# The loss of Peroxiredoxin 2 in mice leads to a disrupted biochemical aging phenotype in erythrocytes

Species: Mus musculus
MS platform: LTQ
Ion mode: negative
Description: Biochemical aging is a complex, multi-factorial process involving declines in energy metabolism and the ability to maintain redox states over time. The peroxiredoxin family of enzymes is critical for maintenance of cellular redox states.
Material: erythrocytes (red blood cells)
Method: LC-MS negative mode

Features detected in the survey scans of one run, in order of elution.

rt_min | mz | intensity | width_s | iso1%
2.28 | 156.2 | 1.4e3 | 4 | -
2.28 | 291.0 | 1.0e3 | 3 | -
2.30 | 246.8 | 1.5e3 | 5 | -
2.31 | 417.3 | 3.9e3 | 2 | 27
2.31 | 439.2 | 1.2e3 | 2 | -
2.32 | 274.9 | 1.2e3 | 4 | -
2.33 | 312.6 | 1.2e3 | 13 | -
2.34 | 391.1 | 4.0e3 | 3 | 39
2.34 | 363.1 | 1.1e3 | 2 | -
2.35 | 285.2 | 1.1e3 | 3 | -
2.36 | 197.1 | 2.0e3 | 23 | -
2.37 | 333.5 | 1.3e3 | 2 | -
2.37 | 328.0 | 1.3e3 | 3 | -
2.38 | 237.0 | 3.1e3 | 2 | -
2.38 | 270.1 | 2.4e3 | 3 | -
2.38 | 272.1 | 1.0e3 | 6 | -
2.38 | 376.9 | 1.2e3 | 4 | -
2.39 | 377.3 | 1.1e3 | 4 | -
2.39 | 379.1 | 1.0e3 | 2 | -
2.41 | 295.2 | 1.7e3 | 2 | -
2.42 | 333.6 | 1.1e3 | 9 | -
2.43 | 160.2 | 1.4e3 | 12 | -
2.43 | 372.8 | 1.3e3 | 5 | -
2.43 | 350.5 | 1.1e3 | 12 | -
2.44 | 144.3 | 3.7e3 | 23 | -
2.44 | 246.3 | 1.6e3 | 15 | -
2.44 | 267.0 | 1.5e3 | 12 | -
2.44 | 206.1 | 4.8e3 | 2 | -
2.44 | 210.1 | 1.9e3 | 2 | -
2.45 | 238.1 | 2.6e3 | 2 | -
2.46 | 583.0 | 1.1e3 | 3 | -
2.47 | 560.9 | 7.7e3 | 2 | 29
2.47 | 279.2 | 6.6e3 | 2 | -
2.47 | 417.3 | 2.9e3 | 2 | -
2.47 | 603.0 | 2.0e3 | 3 | 36
2.47 | 418.4 | 1.7e3 | 3 | 31
2.47 | 224.4 | 1.0e3 | 4 | -
2.48 | 280.2 | 3.8e3 | 2 | -
2.48 | 580.9 | 2.1e3 | 3 | 45
2.49 | 266.3 | 1.3e3 | 6 | -
2.49 | 299.1 | 1.0e3 | 13 | -
2.50 | 272.0 | 2.4e3 | 3 | -
2.51 | 126.2 | 9.3e3 | 2 | -
2.51 | 244.2 | 1.5e3 | 5 | -
2.52 | 314.9 | 1.0e3 | 3 | -
2.53 | 270.1 | 3.9e3 | 2 | -
2.54 | 250.9 | 2.1e3 | 24 | -
2.54 | 377.1 | 1.3e3 | 4 | -
2.55 | 312.2 | 1.0e3 | 13 | -
2.58 | 440.4 | 1.2e3 | 12 | -
2.58 | 370.8 | 1.1e3 | 3 | -
2.58 | 144.3 | 2.5e3 | 4 | -
2.58 | 244.5 | 1.8e3 | 5 | -
2.59 | 356.8 | 1.6e3 | 5 | -
2.59 | 249.1 | 1.5e3 | 22 | -
2.59 | 316.8 | 1.3e3 | 5 | -
2.61 | 156.2 | 1.1e3 | 8 | -
2.62 | 268.3 | 1.0e3 | 3 | -
2.63 | 350.6 | 1.5e3 | 15 | -
2.63 | 240.1 | 1.1e3 | 4 | -
2.64 | 328.4 | 1.8e3 | 5 | -
2.64 | 327.1 | 1.3e3 | 2 | -
2.64 | 194.1 | 1.6e3 | 4 | -
2.64 | 329.3 | 1.3e3 | 5 | -
2.65 | 156.4 | 1.7e3 | 7 | -
2.65 | 388.9 | 1.5e3 | 3 | -
2.66 | 111.3 | 4.2e3 | 4 | -
2.66 | 282.4 | 1.2e3 | 27 | -
2.67 | 225.2 | 2.3e3 | 3 | -
2.68 | 286.7 | 2.3e3 | 3 | -
2.68 | 418.4 | 1.3e3 | 12 | -
2.68 | 261.1 | 1.7e3 | 22 | -
2.69 | 417.2 | 2.4e3 | 3 | -
2.70 | 456.4 | 1.0e3 | 2 | -
2.70 | 518.1 | 1.0e3 | 2 | -
2.71 | 120.3 | 1.7e3 | 5 | -
2.71 | 266.7 | 1.6e3 | 6 | -
2.71 | 250.7 | 3.6e3 | 24 | -
2.71 | 306.1 | 1.0e3 | 4 | -
2.73 | 206.2 | 1.8e3 | 4 | -
2.74 | 460.2 | 1.2e3 | 4 | -
2.74 | 176.1 | 1.1e3 | 17 | -
2.74 | 360.0 | 4.1e3 | 4 | -
2.74 | 316.6 | 1.6e3 | 17 | -
2.74 | 362.0 | 1.5e3 | 6 | -
2.74 | 242.3 | 1.2e3 | 7 | -
2.76 | 203.1 | 2.7e3 | 7 | -
2.76 | 238.1 | 2.7e3 | 2 | -
2.76 | 362.1 | 2.2e3 | 4 | -
2.77 | 250.2 | 1.7e3 | 6 | -
2.78 | 228.2 | 2.7e3 | 7 | -
2.78 | 372.7 | 1.3e3 | 9 | -
2.78 | 178.1 | 1.2e4 | 2 | -
2.78 | 356.7 | 1.4e3 | 7 | -
2.79 | 334.6 | 2.0e3 | 14 | -
2.79 | 312.6 | 1.7e3 | 19 | -
2.79 | 311.3 | 1.1e3 | 6 | -
2.80 | 228.9 | 6.9e3 | 40 | -
2.80 | 191.0 | 3.7e3 | 2 | -
2.82 | 413.3 | 3.9e3 | 2 | 38
2.83 | 280.2 | 1.4e3 | 3 | -
2.83 | 250.2 | 1.3e3 | 6 | -
2.84 | 558.8 | 1.0e4 | 2 | 22
2.84 | 560.8 | 3.6e3 | 3 | -
2.84 | 120.4 | 3.6e3 | 6 | -
2.84 | 279.1 | 3.4e3 | 3 | -
2.84 | 244.2 | 1.5e3 | 2 | -
2.84 | 581.0 | 1.3e3 | 3 | -
2.85 | 329.8 | 1.7e3 | 4 | -
2.85 | 160.3 | 1.7e3 | 4 | -
2.85 | 266.5 | 1.5e3 | 2 | -
2.86 | 314.3 | 1.2e3 | 3 | -
2.86 | 562.0 | 1.1e3 | 4 | -
2.88 | 330.4 | 1.9e3 | 6 | -
2.88 | 502.5 | 1.7e3 | 1 | -
2.88 | 504.8 | 1.5e3 | 5 | -
2.88 | 574.1 | 1.4e3 | 3 | -
2.88 | 363.2 | 1.0e3 | 5 | -
2.88 | 470.5 | 6.0e3 | 3 | 26
2.88 | 305.9 | 1.9e3 | 3 | -
2.88 | 467.7 | 1.8e3 | 3 | -
2.88 | 307.1 | 1.1e3 | 2 | -
2.89 | 468.6 | 9.3e3 | 2 | 48
2.89 | 222.2 | 1.8e3 | 3 | -
2.89 | 239.1 | 1.5e3 | 8 | -
2.89 | 442.1 | 1.3e3 | 1 | -
2.89 | 308.0 | 1.3e3 | 2 | -
2.89 | 456.9 | 1.3e3 | 3 | -
2.89 | 995.9 | 1.1e3 | 3 | -
2.89 | 245.8 | 1.2e4 | 2 | 21
2.89 | 281.8 | 1.1e4 | 4 | -
2.89 | 236.1 | 9.9e3 | 2 | 16
2.89 | 284.1 | 5.3e3 | 3 | -
2.89 | 223.1 | 4.7e3 | 3 | 24
2.89 | 243.1 | 4.7e3 | 3 | -
2.89 | 639.8 | 2.9e3 | 4 | 37
2.89 | 285.1 | 2.5e3 | 3 | -
2.89 | 642.0 | 2.4e3 | 4 | 62
2.89 | 820.8 | 2.4e3 | 2 | -
2.89 | 217.0 | 2.2e3 | 2 | -
2.89 | 333.5 | 2.1e3 | 2 | -
2.89 | 216.1 | 1.9e3 | 2 | -
2.89 | 472.4 | 1.9e3 | 2 | -
2.89 | 384.2 | 1.5e3 | 4 | -
2.89 | 592.3 | 1.2e3 | 3 | -
2.89 | 299.4 | 1.1e3 | 5 | -
2.89 | 289.4 | 1.1e3 | 2 | -
2.89 | 823.0 | 1.0e3 | 1 | -
2.90 | 421.1 | 8.4e3 | 3 | 25
2.90 | 267.1 | 2.1e3 | 4 | -
2.90 | 296.1 | 1.8e3 | 2 | -
2.90 | 278.1 | 1.6e3 | 4 | -
2.90 | 208.1 | 1.4e3 | 3 | -
2.90 | 311.2 | 1.4e3 | 2 | -
2.90 | 298.1 | 1.4e3 | 3 | -
2.90 | 321.5 | 1.3e3 | 2 | -
2.90 | 376.8 | 1.2e3 | 2 | -
2.90 | 424.1 | 1.1e3 | 3 | -
2.91 | 419.1 | 9.9e3 | 3 | 32
2.91 | 640.5 | 1.8e3 | 4 | -
2.91 | 862.9 | 1.5e3 | 3 | 68
2.91 | 174.2 | 1.4e3 | 7 | -
2.91 | 435.1 | 1.4e3 | 3 | -
2.91 | 618.4 | 1.1e3 | 4 | -
2.91 | 300.0 | 1.1e3 | 4 | -
2.92 | 360.0 | 1.9e3 | 3 | -
2.92 | 249.2 | 1.7e3 | 14 | -
2.92 | 191.1 | 3.5e3 | 2 | -
2.92 | 391.1 | 1.3e3 | 2 | -
2.92 | 385.0 | 1.0e3 | 7 | -
2.92 | 328.8 | 9.9e2 | 3 | -
2.93 | 178.1 | 8.8e3 | 2 | -
2.93 | 204.2 | 1.8e3 | 2 | -
2.93 | 316.8 | 1.6e3 | 3 | -
2.94 | 413.2 | 3.5e3 | 2 | 29
2.94 | 365.7 | 2.6e3 | 3 | -
2.95 | 241.1 | 3.3e3 | 3 | -
2.98 | 252.1 | 1.2e3 | 3 | -
2.98 | 286.5 | 1.1e3 | 4 | -
2.98 | 387.0 | 1.1e3 | 5 | -
2.99 | 160.1 | 1.2e3 | 9 | -
2.99 | 509.5 | 1.0e3 | 4 | -
2.99 | 189.1 | 3.8e3 | 2 | -
2.99 | 312.3 | 1.7e3 | 6 | -
3.01 | 267.0 | 1.5e3 | 8 | -
3.01 | 286.9 | 1.2e3 | 4 | -
3.01 | 372.3 | 1.2e3 | 2 | -
3.02 | 350.6 | 1.1e3 | 9 | -
3.02 | 583.6 | 9.9e2 | 3 | -
3.03 | 330.5 | 1.4e3 | 10 | -
3.03 | 299.1 | 1.3e3 | 7 | -
3.03 | 578.7 | 1.2e3 | 2 | -
3.03 | 396.7 | 1.0e3 | 5 | -
3.04 | 268.1 | 2.6e3 | 2 | -
3.04 | 210.1 | 1.3e3 | 7 | -
3.04 | 504.1 | 1.2e3 | 3 | -
3.05 | 228.9 | 7.8e3 | 11 | -
3.05 | 328.5 | 1.8e3 | 8 | -
3.05 | 316.4 | 1.6e3 | 8 | -
3.05 | 400.9 | 1.2e3 | 5 | -
3.05 | 373.4 | 1.1e3 | 5 | -
3.05 | 418.5 | 1.1e3 | 7 | -
3.05 | 356.6 | 1.4e3 | 9 | -
3.05 | 427.8 | 1.3e3 | 3 | -
3.05 | 286.5 | 1.1e3 | 5 | -
3.06 | 334.6 | 2.1e3 | 11 | -
3.07 | 440.4 | 1.3e3 | 6 | -
3.08 | 250.7 | 3.6e3 | 10 | -
3.08 | 204.2 | 1.3e3 | 9 | -
3.09 | 202.2 | 2.4e3 | 2 | -
3.09 | 312.6 | 2.0e3 | 10 | -
3.09 | 370.9 | 1.0e3 | 6 | -
3.09 | 522.8 | 1.2e3 | 3 | -
3.09 | 456.9 | 1.1e3 | 3 | -
3.09 | 463.3 | 1.0e3 | 2 | -
3.10 | 226.1 | 1.3e4 | 2 | -
3.10 | 228.2 | 5.7e3 | 3 | -
3.10 | 218.2 | 1.0e3 | 4 | -
3.11 | 503.9 | 1.1e3 | 5 | -
3.12 | 289.0 | 1.8e3 | 3 | -
3.12 | 431.1 | 1.1e3 | 8 | -
3.12 | 591.8 | 1.0e3 | 3 | -
3.12 | 342.0 | 1.0e3 | 4 | -
3.12 | 305.0 | 8.8e3 | 2 | -
3.12 | 507.0 | 4.2e3 | 3 | 27
3.12 | 311.2 | 3.8e3 | 2 | -
3.12 | 544.2 | 1.3e3 | 6 | -
3.13 | 305.7 | 1.3e4 | 2 | -
3.13 | 509.0 | 9.3e3 | 2 | 14
3.13 | 289.7 | 7.5e3 | 2 | 14
3.13 | 287.7 | 7.3e3 | 3 | -
3.13 | 302.8 | 6.2e3 | 3 | -
3.13 | 279.9 | 6.1e3 | 2 | -
3.13 | 327.9 | 5.1e3 | 5 | -
3.13 | 511.0 | 3.9e3 | 3 | 46
3.13 | 278.1 | 3.3e3 | 2 | -
3.13 | 282.1 | 1.9e3 | 3 | -
3.13 | 775.6 | 1.8e3 | 2 | 34
3.14 | 325.8 | 6.4e3 | 3 | 29
3.14 | 773.7 | 3.0e3 | 2 | 22
3.14 | 302.5 | 2.6e3 | 4 | -
3.14 | 156.3 | 2.0e3 | 15 | -
3.14 | 301.0 | 1.8e3 | 4 | -
3.15 | 330.1 | 1.1e3 | 3 | -
3.15 | 144.4 | 3.8e3 | 6 | -
3.15 | 409.6 | 1.4e3 | 3 | -
3.15 | 250.3 | 1.3e3 | 4 | -
3.15 | 411.8 | 1.2e3 | 5 | -
3.16 | 462.1 | 6.9e3 | 2 | 22
3.17 | 385.1 | 2.0e3 | 2 | -
3.17 | 192.2 | 1.5e3 | 5 | -
3.18 | 286.4 | 1.2e3 | 3 | -
3.18 | 110.3 | 1.0e3 | 7 | -
3.20 | 329.0 | 1.8e3 | 6 | -
3.21 | 539.4 | 1.1e3 | 3 | -
3.21 | 266.9 | 2.0e3 | 6 | -
3.21 | 505.8 | 1.1e3 | 3 | -
3.22 | 462.1 | 5.5e3 | 2 | -
3.22 | 484.2 | 1.2e3 | 6 | -
3.22 | 464.2 | 1.0e3 | 3 | -
3.23 | 316.7 | 3.1e3 | 4 | -
3.23 | 418.3 | 1.4e3 | 6 | 25
3.23 | 296.2 | 1.2e3 | 5 | -
3.24 | 334.0 | 1.7e3 | 3 | -
3.24 | 372.8 | 1.6e3 | 4 | -
3.24 | 294.1 | 9.9e2 | 3 | -
3.25 | 312.2 | 1.8e3 | 3 | -
3.25 | 246.8 | 1.5e3 | 1 | -
3.25 | 313.1 | 1.4e3 | 8 | -
3.25 | 373.6 | 1.3e3 | 6 | -
3.25 | 295.2 | 1.0e3 | 9 | -
3.25 | 192.1 | 1.5e3 | 2 | -
3.26 | 225.1 | 1.7e3 | 39 | -
3.26 | 492.3 | 1.3e3 | 6 | -
3.26 | 518.3 | 1.2e3 | 6 | -
3.26 | 259.1 | 1.1e3 | 6 | -
3.27 | 417.4 | 1.5e3 | 4 | -
3.27 | 290.2 | 1.4e3 | 2 | -
3.27 | 264.2 | 1.2e3 | 5 | -
3.27 | 396.6 | 1.2e3 | 6 | -
3.28 | 197.0 | 1.1e4 | 2 | -
3.28 | 330.5 | 2.4e3 | 6 | -
3.28 | 194.2 | 2.0e3 | 3 | -
3.28 | 291.0 | 1.7e3 | 3 | -
3.28 | 292.7 | 1.3e3 | 2 | -
3.28 | 202.2 | 3.2e3 | 2 | -
3.28 | 327.0 | 1.0e3 | 3 | -
3.29 | 418.5 | 1.7e3 | 2 | -
3.30 | 476.7 | 1.4e3 | 6 | 44
3.30 | 301.0 | 1.4e3 | 5 | -
3.30 | 471.2 | 1.3e3 | 5 | -
3.30 | 303.4 | 1.2e3 | 4 | -
3.30 | 301.9 | 1.1e3 | 3 | -
3.31 | 240.1 | 7.9e3 | 2 | -
3.31 | 242.1 | 4.5e3 | 2 | -
3.31 | 271.2 | 1.7e3 | 8 | -
3.31 | 308.6 | 1.4e3 | 3 | -
3.31 | 303.9 | 1.2e3 | 6 | -
3.31 | 286.3 | 1.0e3 | 7 | -
3.31 | 120.3 | 2.2e3 | 6 | -
3.31 | 440.3 | 1.4e3 | 5 | -
3.31 | 329.6 | 1.1e3 | 6 | -
3.31 | 299.2 | 1.0e3 | 7 | -
3.32 | 273.0 | 1.2e3 | 11 | -
3.32 | 446.6 | 1.1e3 | 6 | -
3.33 | 360.8 | 1.8e3 | 2 | -
3.33 | 370.5 | 1.1e3 | 3 | -
3.33 | 476.4 | 1.1e3 | 6 | -
3.34 | 243.0 | 5.3e3 | 4 | -
3.34 | 245.0 | 5.1e3 | 3 | -
3.34 | 333.6 | 2.4e3 | 12 | -
3.34 | 329.0 | 2.3e3 | 6 | -
3.34 | 401.0 | 1.4e3 | 16 | -
3.34 | 306.0 | 1.3e3 | 3 | -
3.34 | 288.8 | 1.2e3 | 5 | -
3.34 | 526.0 | 1.1e3 | 6 | -
3.34 | 372.7 | 1.8e3 | 11 | -
3.34 | 370.8 | 1.3e3 | 5 | -
3.34 | 272.3 | 1.2e3 | 3 | -
3.34 | 608.4 | 1.1e3 | 2 | -
3.34 | 461.3 | 9.9e2 | 4 | -
3.35 | 269.2 | 5.5e3 | 4 | 23
3.36 | 331.9 | 1.2e3 | 4 | -
3.36 | 224.1 | 1.2e3 | 2 | -
3.37 | 208.1 | 6.9e3 | 2 | -
3.37 | 209.1 | 1.8e3 | 6 | -
3.37 | 599.9 | 1.3e3 | 3 | -
3.37 | 309.0 | 1.2e3 | 8 | -
3.38 | 252.0 | 4.6e3 | 3 | -
3.38 | 311.2 | 1.3e3 | 12 | -
3.38 | 478.7 | 1.2e3 | 5 | -
3.39 | 142.3 | 3.2e3 | 3 | -
3.41 | 246.6 | 1.6e3 | 4 | -
3.41 | 220.2 | 1.5e3 | 22 | -
3.41 | 208.1 | 5.7e3 | 2 | -
3.41 | 313.0 | 4.5e3 | 4 | 30
3.41 | 264.3 | 1.4e3 | 6 | -
3.41 | 321.3 | 1.1e3 | 2 | -
3.41 | 493.9 | 1.0e3 | 5 | -
3.41 | 611.1 | 9.8e2 | 4 | -
3.42 | 418.0 | 1.8e3 | 5 | -
3.42 | 433.6 | 1.4e3 | 6 | -
3.42 | 392.7 | 1.1e3 | 5 | -
3.42 | 348.6 | 1.0e3 | 3 | -
3.43 | 460.1 | 1.9e3 | 3 | -
3.43 | 258.8 | 1.1e3 | 6 | -
3.43 | 495.5 | 1.0e3 | 2 | -
3.43 | 265.2 | 1.0e3 | 5 | -
3.44 | 228.2 | 2.6e3 | 17 | -
3.44 | 235.1 | 1.6e3 | 9 | -
3.44 | 340.6 | 1.0e3 | 4 | -
3.44 | 280.2 | 1.0e3 | 4 | -
3.45 | 432.2 | 4.2e3 | 2 | 32
3.45 | 524.0 | 9.9e2 | 7 | -
3.46 | 246.0 | 2.1e3 | 12 | -
3.46 | 250.2 | 2.0e3 | 4 | -
3.46 | 391.0 | 1.3e3 | 3 | -
3.46 | 454.2 | 1.2e3 | 4 | -
3.46 | 336.0 | 1.1e3 | 4 | -
3.46 | 480.4 | 1.0e3 | 4 | -
3.47 | 286.7 | 1.7e3 | 14 | -
3.47 | 240.2 | 1.4e3 | 5 | -
3.47 | 388.7 | 1.0e3 | 7 | -
3.47 | 400.8 | 1.0e3 | 4 | -
3.47 | 267.0 | 2.3e3 | 6 | -
3.47 | 456.6 | 1.5e3 | 3 | -
3.47 | 473.7 | 1.1e3 | 4 | -
3.48 | 274.8 | 1.5e3 | 4 | -
3.48 | 431.5 | 1.2e3 | 4 | -
3.48 | 396.3 | 1.2e3 | 6 | -
3.49 | 164.1 | 1.0e4 | 2 | -
3.49 | 154.2 | 2.0e3 | 6 | -
3.49 | 287.0 | 1.2e3 | 4 | -
3.49 | 540.2 | 1.0e3 | 6 | -
3.50 | 149.1 | 1.2e4 | 2 | -
3.50 | 373.6 | 1.3e3 | 9 | -
3.50 | 192.1 | 1.2e3 | 7 | -
3.50 | 562.3 | 1.0e3 | 6 | -
3.51 | 352.8 | 1.2e3 | 3 | -
3.51 | 408.7 | 1.4e3 | 2 | -
3.51 | 485.6 | 1.2e3 | 3 | -
3.51 | 519.7 | 1.0e3 | 4 | -
3.52 | 434.2 | 1.7e3 | 7 | -
3.52 | 315.1 | 1.5e3 | 4 | -
3.52 | 329.6 | 1.3e3 | 3 | -
3.52 | 539.7 | 1.3e3 | 2 | -
3.52 | 518.1 | 1.1e3 | 16 | -
3.53 | 417.9 | 1.9e3 | 4 | -
3.53 | 600.8 | 9.9e2 | 2 | -
3.54 | 328.5 | 2.2e3 | 11 | -
3.54 | 492.1 | 1.2e3 | 4 | -
3.54 | 344.7 | 1.1e3 | 6 | -
3.54 | 313.1 | 4.8e3 | 3 | -
3.54 | 140.2 | 1.6e3 | 2 | -
3.55 | 327.1 | 1.1e3 | 3 | -
3.55 | 303.0 | 1.1e3 | 6 | -
3.56 | 429.5 | 1.4e3 | 4 | -
3.56 | 456.1 | 1.2e3 | 13 | -
3.57 | 451.8 | 1.1e3 | 4 | 49
3.57 | 479.2 | 1.1e3 | 8 | -
